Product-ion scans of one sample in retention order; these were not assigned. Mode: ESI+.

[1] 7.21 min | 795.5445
over 30%: 795.545.

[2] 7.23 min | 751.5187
over 30%: 751.518.

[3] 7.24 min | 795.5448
over 30%: 795.545.

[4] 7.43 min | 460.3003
over 30%: 457.316; 458.320; 460.302. 10 to 30%: 133.082; 415.273. up to 10%: 239.163; 269.185; 327.219; 343.227; 399.304; 457.797.

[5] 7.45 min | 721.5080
over 30%: 721.507. up to 10%: 325.198; 719.451; 719.490.

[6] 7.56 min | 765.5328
over 30%: 765.535. up to 10%: 762.488.

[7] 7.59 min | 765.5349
over 30%: 765.534. up to 10%: 763.461.

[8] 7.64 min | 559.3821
over 30%: 559.381. up to 10%: 487.357; 556.355; 557.209.

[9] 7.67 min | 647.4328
over 30%: 647.435. up to 10%: 149.056; 158.964; 644.400; 645.408.

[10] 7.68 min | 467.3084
over 30%: 319.191; 399.305; 465.344; 467.307.

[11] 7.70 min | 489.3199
over 30%: 469.329; 487.358. 10 to 30%: 423.322; 470.334; 489.315. up to 10%: 285.183; 319.111; 375.169; 381.318; 424.334.

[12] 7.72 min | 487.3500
over 30%: 319.107; 375.170; 469.330. 10 to 30%: 263.045; 320.114; 376.177; 423.326; 424.326; 431.233; 470.332. up to 10%: 264.047; 271.166; 285.183; 299.200; 331.191; 340.280; 345.211; 377.176; 381.305; 382.277; 385.229; 409.308; 427.313; 428.327; 432.234; 471.336; 485.343.

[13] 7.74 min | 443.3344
over 30%: 443.333.

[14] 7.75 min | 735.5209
over 30%: 735.520. up to 10%: 531.268; 532.258; 733.456; 733.506.

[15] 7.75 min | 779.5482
over 30%: 779.547. up to 10%: 777.548.

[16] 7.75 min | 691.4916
over 30%: 691.493. up to 10%: 531.257; 689.408.

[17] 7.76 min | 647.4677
over 30%: 647.469. 10 to 30%: 531.259. up to 10%: 525.244; 561.274; 562.266; 579.266; 645.404.

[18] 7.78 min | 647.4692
over 30%: 647.469. up to 10%: 525.249; 531.261; 532.258; 561.262; 579.276; 645.463.

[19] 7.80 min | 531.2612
over 30%: 531.259. 10 to 30%: 375.172; 529.367. up to 10%: 319.107; 320.110; 376.171; 431.234.

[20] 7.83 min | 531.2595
over 30%: 529.366; 531.259. 10 to 30%: 375.169. up to 10%: 319.108; 376.170.

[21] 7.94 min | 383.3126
over 30%: 381.329; 383.313. 10 to 30%: 111.035. up to 10%: 113.016; 145.042; 324.326; 363.322.

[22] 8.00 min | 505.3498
over 30%: 505.350. up to 10%: 472.569; 502.382.

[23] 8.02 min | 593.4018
over 30%: 593.401. up to 10%: 411.365; 591.393; 591.477.

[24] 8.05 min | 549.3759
over 30%: 549.374. 10 to 30%: 547.359. up to 10%: 479.344; 546.401; 547.437.

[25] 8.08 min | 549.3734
over 30%: 549.376. 10 to 30%: 546.410. up to 10%: 381.181; 546.340; 547.399.

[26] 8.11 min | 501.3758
over 30%: 501.378. up to 10%: 321.211.

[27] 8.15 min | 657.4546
over 30%: 657.452. up to 10%: 656.485.

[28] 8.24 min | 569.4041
over 30%: 569.403. up to 10%: 392.279.

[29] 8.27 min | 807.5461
over 30%: 807.543. up to 10%: 807.453.

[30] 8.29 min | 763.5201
over 30%: 763.519. up to 10%: 760.518.

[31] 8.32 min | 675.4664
over 30%: 675.465. up to 10%: 672.479; 673.482.

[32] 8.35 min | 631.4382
over 30%: 631.439. up to 10%: 375.197; 628.440; 629.405; 629.457.

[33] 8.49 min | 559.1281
over 30%: 559.132. up to 10%: 558.005; 558.339; 558.682; 559.404.

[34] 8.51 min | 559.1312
over 30%: 559.128. up to 10%: 558.681; 559.416.

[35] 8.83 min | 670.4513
over 30%: 670.453. up to 10%: 668.444.

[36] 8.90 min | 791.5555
over 30%: 791.549. up to 10%: 184.072; 185.070; 789.564.

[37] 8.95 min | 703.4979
over 30%: 703.497. up to 10%: 700.495; 700.991; 701.514.

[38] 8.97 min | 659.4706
over 30%: 659.471. up to 10%: 80.946; 184.067; 657.439; 657.496.

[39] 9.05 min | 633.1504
over 30%: 633.150. up to 10%: 223.059; 266.994; 301.064; 341.016; 356.068; 357.070; 373.098; 631.474.

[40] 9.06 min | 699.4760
over 30%: 699.476. up to 10%: 633.144.

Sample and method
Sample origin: Homo sapiens
Mass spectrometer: maXis
Preparation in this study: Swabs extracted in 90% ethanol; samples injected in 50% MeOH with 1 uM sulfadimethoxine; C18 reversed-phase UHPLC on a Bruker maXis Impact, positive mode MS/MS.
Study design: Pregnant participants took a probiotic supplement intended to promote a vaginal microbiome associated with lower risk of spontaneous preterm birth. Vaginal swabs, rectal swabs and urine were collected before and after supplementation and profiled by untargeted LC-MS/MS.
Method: C18 RP-UHPLC, positive, Bruker maXis Impact
Clinical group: pregnant
Treatment: after probiotic supplement
Material: vaginal swab
Data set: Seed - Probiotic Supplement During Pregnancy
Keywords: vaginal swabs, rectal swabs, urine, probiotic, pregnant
